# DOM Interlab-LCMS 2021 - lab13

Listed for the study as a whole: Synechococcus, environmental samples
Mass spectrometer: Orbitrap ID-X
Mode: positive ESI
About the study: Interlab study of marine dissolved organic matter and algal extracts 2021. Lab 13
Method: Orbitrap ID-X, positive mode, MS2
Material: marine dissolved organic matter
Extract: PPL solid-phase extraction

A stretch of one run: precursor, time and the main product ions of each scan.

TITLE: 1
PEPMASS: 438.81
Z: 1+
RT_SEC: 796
241.39=1000 89.15=957 240.39=930 239.39=664 133.22=594 90.15=291 134.22=285 135.22=173
91.15=100 123.17=86 151.25=85 95.18=80 177.29=79 109.21=66 178.29=64 242.40=62
423.78=59 81.15=53 236.29=51 391.67=43 373.68=42 423.71=30 423.75=30 146.85=24
391.71=23 424.78=23

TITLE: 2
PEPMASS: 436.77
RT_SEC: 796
436.77=1000 436.74=67 173.54=53 227.43=43 95.18=36 239.39=28 109.21=23 133.23=23
69.14=22 121.22=20 109.17=20 89.15=19 81.15=18 133.22=18 195.32=18 123.24=17
137.27=17 83.17=17 404.69=14 405.70=13 153.83=11 436.68=11 118.99=10 136.04=9
183.84=9 133.88=8

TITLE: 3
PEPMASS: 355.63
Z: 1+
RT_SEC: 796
355.63=1000 305.55=235 355.60=73 173.54=58 306.55=49 277.53=48 81.15=37 83.17=37
207.34=34 69.14=31 355.66=30 173.55=30 147.26=30 95.18=28 121.22=27 355.76=27
133.23=26 135.25=24 64.00=14 192.86=11 85.89=11 110.98=11 165.83=11

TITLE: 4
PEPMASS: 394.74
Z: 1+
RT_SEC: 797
195.32=1000 89.15=431 133.22=264 196.32=71 177.29=56 151.25=51 130.22=40 107.18=36
377.70=20

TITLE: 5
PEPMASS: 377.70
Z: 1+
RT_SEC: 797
195.32=1000 89.15=855 133.22=486 151.25=121 87.13=99 130.22=96 177.29=78 196.32=77
107.18=62 377.64=60 71.16=38 90.15=30 85.19=26 134.22=26

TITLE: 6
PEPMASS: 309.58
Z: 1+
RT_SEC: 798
161.26=1000 135.18=647 83.17=157 177.23=143 69.14=139 95.18=126 109.21=109 97.20=96
84.17=94 81.15=88 123.24=66 250.51=65 59.11=65 70.14=61 111.23=61 124.24=60
292.56=56 71.16=51 146.84=32 146.85=30 146.86=27 145.12=23

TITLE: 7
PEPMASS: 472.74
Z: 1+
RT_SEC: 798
440.68=1000 236.29=766 441.68=335 222.26=213 391.67=106 380.60=105 237.29=94 109.21=88
405.70=88 205.40=87 373.64=78 95.18=78 191.37=75 149.28=68 119.20=59 135.25=57
121.22=52 123.24=46 163.31=46 81.15=41 362.57=40 107.19=38 192.26=37 423.73=35
208.27=31 472.78=26 437.76=22 363.65=22

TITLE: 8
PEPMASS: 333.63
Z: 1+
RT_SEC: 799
89.15=1000 151.25=873 133.22=182 71.16=178 117.17=172 85.19=124 107.18=85 333.57=82
305.55=74 173.55=69 59.11=67 165.22=61 130.22=48 333.61=45 333.67=36 152.25=35
263.46=35 283.84=21 284.35=20

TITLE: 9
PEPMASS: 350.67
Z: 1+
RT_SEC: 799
151.25=1000 89.15=669 117.17=115 133.22=115 130.22=76 71.16=55 152.25=48 85.19=46
107.18=42 319.58=37 179.27=32 333.63=25 95.18=23 173.55=22

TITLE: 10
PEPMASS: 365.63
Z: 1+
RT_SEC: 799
333.57=1000 305.55=535 263.46=386 334.58=237 249.43=160 151.25=101 306.55=91 87.13=88
173.54=80 95.18=79 89.15=76 235.40=67 221.37=65 81.15=54 365.63=54 264.47=53
283.97=25 247.88=24 123.17=24 170.08=23 92.93=22

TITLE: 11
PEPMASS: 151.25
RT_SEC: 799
89.15=1000 151.27=465 151.26=236 87.09=178 114.08=134 110.17=129 98.61=110 89.60=100
151.25=92 146.85=82 110.13=74 123.88=67 146.85=67 114.49=65 120.80=57 149.69=54
146.99=54 151.21=53

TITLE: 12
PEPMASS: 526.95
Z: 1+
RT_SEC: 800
327.53=1000 133.22=677 89.15=662 328.53=213 526.95=175 177.29=170 130.22=65 509.91=60
239.39=50 283.46=42 134.22=41 173.54=38 90.15=35 221.36=25 510.91=24

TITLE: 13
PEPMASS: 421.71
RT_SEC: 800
421.71=1000 89.15=180 239.39=144 133.22=128 230.37=124 229.37=109 195.32=54 260.42=48
173.54=34 259.41=31 421.74=25 109.21=24 151.25=18 71.16=16 87.13=16 177.29=15
127.24=15 97.20=14 149.17=13 389.65=5 403.66=5

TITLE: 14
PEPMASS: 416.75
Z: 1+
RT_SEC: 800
335.59=1000 367.65=867 317.56=484 321.60=309 109.21=240 95.18=202 307.57=190 336.60=176
368.65=173 81.15=172 289.54=152 123.24=149 349.62=117 399.71=113 385.68=103 121.22=87
318.57=87 353.62=83 299.53=78

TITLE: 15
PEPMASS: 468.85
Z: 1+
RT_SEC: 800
283.46=1000 89.15=760 133.22=590 177.29=182 284.46=113 239.39=101 451.81=88 468.89=86
173.55=55 195.32=50 95.18=49 468.85=45 81.15=42 71.16=41 134.22=36 90.15=35
130.22=33 109.21=30 452.82=27 69.14=25 419.73=23 451.73=21 387.67=21

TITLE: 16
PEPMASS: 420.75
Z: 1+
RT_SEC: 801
229.37=1000 89.15=345 259.41=332 239.39=318 133.22=247 230.38=96 171.31=91 291.47=78
97.20=66 125.22=58 271.46=56 215.34=55 203.33=54 177.29=51 71.16=46 151.25=43
420.73=39 149.17=27

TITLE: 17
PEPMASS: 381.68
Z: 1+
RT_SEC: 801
349.62=1000 331.59=603 321.60=525 195.32=518 173.55=494 109.21=414 89.15=400 123.24=361
95.18=340 69.14=335 196.32=331 81.15=285 133.22=253 151.26=242 97.20=236 350.62=234
364.68=168 381.68=164 349.66=143 363.65=89

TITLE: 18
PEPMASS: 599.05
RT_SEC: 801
255.48=1000 256.49=120 599.05=119 89.15=117 133.22=96 173.54=89 147.26=87 582.00=67
109.21=62 146.86=57 146.85=56 215.36=51 121.22=51 177.29=50 259.12=49 115.25=47
231.33=47 152.94=44 495.61=44 148.48=44 517.82=43 160.18=42 118.08=42 138.09=42
205.36=41 82.54=41 195.10=40 162.18=40

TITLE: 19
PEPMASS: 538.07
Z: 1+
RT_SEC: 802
283.56=1000 282.56=799 300.61=444 282.58=308 281.57=279 299.60=271 121.22=82 284.57=73
327.53=71 95.18=68 146.85=63 173.54=61 146.84=59 173.55=58 503.80=54 72.86=53
109.21=53 135.25=52 89.15=51 461.76=50 489.84=49 146.83=47 471.67=47 471.81=44
81.05=42 139.82=42 249.04=41 298.16=41

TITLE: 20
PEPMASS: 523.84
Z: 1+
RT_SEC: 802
455.73=1000 523.84=551 456.73=500 173.54=436 523.88=348 437.70=347 473.76=336 474.76=182
427.71=180 438.71=124 383.60=114 109.21=113 299.50=86 245.40=83 163.24=83 155.22=81
149.24=77 127.20=76 365.57=72 89.15=69 107.19=68 81.15=67 123.24=66 137.23=66
121.22=66 419.67=64 423.67=53 149.17=49

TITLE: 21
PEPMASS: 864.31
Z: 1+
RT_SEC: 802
173.54=1000 173.55=310 864.32=304 333.91=99 385.55=97 528.73=92 556.93=88 318.31=86
265.24=85 214.97=75 342.54=74 234.14=71 168.63=65 146.95=60 116.21=56 107.83=55
127.52=54 107.04=51 109.83=50 113.73=49 108.83=49 107.28=46 96.90=45 93.06=44
103.02=43 90.82=42 92.67=40

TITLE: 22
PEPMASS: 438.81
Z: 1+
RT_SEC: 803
239.39=1000 89.15=428 133.22=354 240.39=78 177.29=69 421.77=62 130.22=43 151.25=36
195.32=36

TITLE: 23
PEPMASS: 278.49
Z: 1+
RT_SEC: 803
166.25=1000 278.49=864 151.21=427 219.27=207 201.25=54

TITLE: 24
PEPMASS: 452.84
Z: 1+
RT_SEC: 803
239.39=1000 89.15=491 133.22=445 240.39=86 177.29=80 173.54=57 452.84=49 151.25=48
435.80=40 195.32=36 95.18=35 163.29=34 130.22=33 317.51=32 145.27=31 81.15=28
197.39=28 109.21=28 452.76=28 452.80=22

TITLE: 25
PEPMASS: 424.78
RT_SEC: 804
239.39=1000 89.15=545 133.22=477 407.74=132 177.29=90 195.32=79 240.39=68 151.25=56
424.73=55 173.54=51 424.70=47 71.16=41 343.47=34 95.18=29 383.53=25 134.22=23
109.21=22 408.74=21 123.24=21

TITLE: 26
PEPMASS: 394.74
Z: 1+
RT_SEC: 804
195.32=1000 89.15=449 133.22=287 196.32=73 177.29=65 151.25=58 130.22=46 107.18=40
377.70=35

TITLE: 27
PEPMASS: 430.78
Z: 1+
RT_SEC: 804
291.52=1000 401.69=806 231.39=792 323.58=729 355.64=606 217.36=502 203.33=465 135.25=462
121.22=381 153.28=373 319.54=354 95.18=345 189.30=338 149.28=328 81.15=326 245.42=306
139.25=289 365.67=271 391.67=223 402.69=157 383.66=134 415.72=129

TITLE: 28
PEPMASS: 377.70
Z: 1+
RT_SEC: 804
195.32=1000 89.15=971 133.22=464 151.25=108 177.29=90 107.18=75 196.32=73 71.16=60
130.22=45 377.64=35 85.19=35 90.15=31 117.17=31 134.22=24

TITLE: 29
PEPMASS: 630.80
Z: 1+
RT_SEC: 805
355.42=1000 173.54=356 299.36=325 356.42=308 223.28=206 429.51=183 225.27=179 371.47=177
359.38=168 285.29=139 114.19=133 373.45=112 133.22=96 89.15=86 430.52=73 300.36=69
322.40=68 297.37=67 173.54=65 91.15=54 630.99=52 372.47=51 233.38=51 202.99=37
109.21=36 383.73=35 107.19=35 224.29=34

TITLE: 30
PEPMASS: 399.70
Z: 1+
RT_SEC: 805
399.70=1000 95.18=128 109.21=113 81.15=89 173.54=74 83.17=65 123.24=64 333.61=62
317.56=46 69.14=45 121.22=44 321.60=41 169.25=40 289.54=38 97.20=37 155.26=35
351.64=34 369.66=29 399.65=20 383.70=16 149.17=14 161.96=14 381.66=13

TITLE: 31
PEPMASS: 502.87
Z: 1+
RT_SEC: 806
421.71=1000 403.72=530 502.78=509 453.77=496 173.55=461 255.41=438 435.78=434 109.21=333
269.44=326 121.22=320 308.60=317 454.77=303 95.18=281 81.15=244 422.72=242 227.35=218
195.29=195 389.65=191 385.69=191 149.28=190 135.25=180 173.54=172 69.14=170 297.50=169
343.60=169 404.72=148 403.69=146 467.84=144

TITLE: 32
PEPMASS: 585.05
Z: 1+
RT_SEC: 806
371.60=1000 89.15=989 133.22=911 585.05=295 177.29=253 173.54=240 372.60=220 87.13=86
327.53=84 221.36=77 134.22=55 283.46=55 130.22=55 568.01=48 109.21=45 585.10=45
95.18=43 189.31=38 100.21=36 199.23=31 221.15=30 358.90=26 273.14=26

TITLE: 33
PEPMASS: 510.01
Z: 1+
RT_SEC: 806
282.56=1000 254.50=954 510.01=572 281.57=342 271.54=334 299.60=328 509.85=305 253.51=282
283.56=207 255.50=158 255.48=156 300.61=92 283.46=81 272.55=81 89.15=76 133.22=66
109.21=57 509.81=50 509.89=49 95.18=39 491.98=33 146.90=22 461.78=21

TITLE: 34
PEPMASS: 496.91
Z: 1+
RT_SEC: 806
283.46=1000 163.24=656 89.15=598 133.22=513 299.52=471 177.29=163 105.14=160 284.46=122
149.21=119 300.52=95 164.24=89 313.55=88 130.22=70 259.45=66 173.55=66 496.91=62
239.39=57 95.18=49 479.87=45 461.75=23 496.80=23

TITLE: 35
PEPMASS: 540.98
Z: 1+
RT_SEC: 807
327.53=1000 89.15=785 133.22=781 328.53=198 177.29=180 540.98=124 173.54=69 283.46=63
73.10=62 540.94=57 523.94=56 109.21=53 541.07=50 71.16=43 90.15=41 95.18=38
87.13=36 121.22=35 131.20=31 239.39=31 130.22=29 495.88=25 540.87=24 524.94=24
496.88=20

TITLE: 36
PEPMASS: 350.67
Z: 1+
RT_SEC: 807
151.25=1000 89.15=911 152.25=476 90.15=217 71.16=183 85.19=165 95.18=160 133.22=144
109.21=140 69.14=129 137.23=129 123.24=121 81.15=106 334.64=103 83.17=103 319.58=99
324.99=46 146.85=42 305.20=36 83.89=35 235.84=33

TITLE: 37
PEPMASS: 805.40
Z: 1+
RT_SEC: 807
133.22=1000 591.95=801 89.15=713 805.40=634 173.54=409 177.29=344 592.95=271 134.22=99
461.62=96 130.22=91 221.36=91 226.87=79 131.20=79 533.42=78 87.13=77 377.76=77
387.88=77 700.67=76 358.49=76 371.88=74 274.17=72 339.63=72 196.14=70 198.60=70
249.77=68 176.73=67 136.89=65 142.98=58

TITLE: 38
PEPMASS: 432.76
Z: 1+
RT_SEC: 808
299.52=1000 203.33=891 204.33=722 402.69=427 260.45=400 125.22=375 97.20=247 246.42=237
259.45=234 218.36=193 126.22=171 245.42=163 217.36=161 83.17=147 107.19=137 121.22=130
416.72=125 164.31=112 403.69=63 385.68=48

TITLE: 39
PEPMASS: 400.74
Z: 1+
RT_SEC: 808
333.61=1000 305.59=535 155.26=508 351.64=409 69.14=393 369.67=365 95.18=363 97.20=361
83.17=305 123.24=294 400.71=283 109.21=275 137.23=245 111.23=228 81.15=201 334.61=194
173.54=191 121.22=183 383.70=125 370.67=120 365.67=70

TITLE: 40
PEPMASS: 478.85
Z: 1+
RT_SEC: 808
243.40=1000 317.51=136 244.40=100 313.55=96 478.80=93 478.83=64 229.37=56 383.69=53
121.22=47 73.14=46 349.57=40 163.24=38 109.21=35 271.46=34 95.18=34 71.16=33
81.15=31 133.23=29 89.15=28 447.75=27 146.85=20

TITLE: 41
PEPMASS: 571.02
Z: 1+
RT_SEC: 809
89.15=1000 371.60=916 133.22=880 571.02=309 177.29=263 372.60=210 553.98=114 130.22=94
173.54=75 554.98=66 283.46=54 221.36=49 327.53=46 87.13=43 85.19=37 134.22=34
90.15=27 271.53=23 131.20=21

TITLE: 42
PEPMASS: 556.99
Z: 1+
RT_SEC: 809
133.22=1000 89.15=966 371.60=913 556.99=265 177.29=261 372.60=202 173.54=110 327.53=88
134.22=78 283.45=74 539.95=56 173.55=55 540.95=52 109.21=49 221.36=48 147.23=38
557.04=36 90.15=36 131.20=35 101.16=34 431.00=26 489.84=25 231.07=24 118.00=23
167.84=23 72.88=21 193.18=21

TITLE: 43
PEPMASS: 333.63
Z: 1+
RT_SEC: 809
89.15=1000 151.25=783 71.16=695 85.19=550 59.11=376 333.61=180 133.22=142 123.24=81
109.21=74 173.54=69 81.15=62 146.85=62 97.20=61 333.52=59 165.22=57 83.17=56
107.18=53 146.84=37 108.89=33 63.94=33

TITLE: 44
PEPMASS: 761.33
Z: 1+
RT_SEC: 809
547.88=1000 133.22=948 761.33=826 89.15=761 548.88=359 177.29=327 173.54=152 130.22=95
221.36=76 87.13=66 131.20=55 503.80=54 134.22=52 283.46=51 761.41=50 265.43=49
327.53=40 300.36=34 485.78=33 504.81=33 90.15=32 527.41=28 686.57=28 500.69=27
309.50=26 575.54=26 666.17=26 570.14=25

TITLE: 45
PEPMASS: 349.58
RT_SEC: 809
317.53=1000 151.25=644 261.44=489 89.15=462 191.30=456 163.24=381 349.58=351 231.39=252
135.25=226 203.33=214 318.53=187 125.22=177 107.19=176 317.56=141 97.20=117 153.28=117
349.66=35 69.10=32 265.10=28

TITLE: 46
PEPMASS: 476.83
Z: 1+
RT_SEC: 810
381.68=1000 117.17=299 382.68=280 171.31=248 241.42=227 271.46=175 339.63=152 265.52=76
173.54=69 109.21=66 95.18=63 441.76=51 81.15=42 159.22=41 135.25=38 97.20=38
340.63=37 121.22=36 69.14=34 476.81=31 399.71=26

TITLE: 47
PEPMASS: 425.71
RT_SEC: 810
425.71=1000 239.39=185 89.15=158 133.22=119 240.39=119 109.21=52 95.18=48 408.74=40
134.22=36 90.15=34 101.16=33 149.28=32 107.19=31 375.66=29 177.29=28 133.23=28
81.15=28 121.22=26 69.14=25 146.85=19 409.72=19 146.86=18 279.86=14 99.88=13
141.14=13 153.13=12 287.86=12 136.93=11

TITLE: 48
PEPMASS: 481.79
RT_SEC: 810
283.46=1000 481.79=719 89.15=707 133.22=530 465.84=294 421.71=182 177.29=176 130.22=77
239.39=46 71.16=46 422.72=45 195.32=44 85.19=43 271.53=28 481.82=26

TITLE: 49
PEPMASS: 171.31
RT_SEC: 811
171.32=1000 72.12=705 89.16=413 83.17=253 171.31=236 130.29=221 57.13=188 55.11=184
70.13=143 130.22=88 74.17=66 74.71=60 55.16=52 51.55=51 117.08=49 75.96=48
75.05=48 107.30=47 69.94=47 107.39=45 87.02=43 98.99=43

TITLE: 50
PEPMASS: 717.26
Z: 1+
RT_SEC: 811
89.15=1000 503.81=978 133.22=935 717.26=598 177.29=330 504.81=288 87.13=99 130.22=78
221.36=69 134.22=59 131.20=53 283.46=50 90.15=37 459.74=36 173.54=34 327.53=33
415.67=30 173.55=30 175.27=29 309.50=28 265.43=26 503.85=23 460.74=21

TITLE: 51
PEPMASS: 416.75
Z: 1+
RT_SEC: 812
321.60=1000 367.65=893 335.59=861 317.56=748 95.18=556 353.62=541 289.54=496 81.15=437
109.21=367 123.24=273 307.57=271 135.25=192 67.12=191 291.56=190 322.60=184 336.60=177
368.65=173 399.71=119
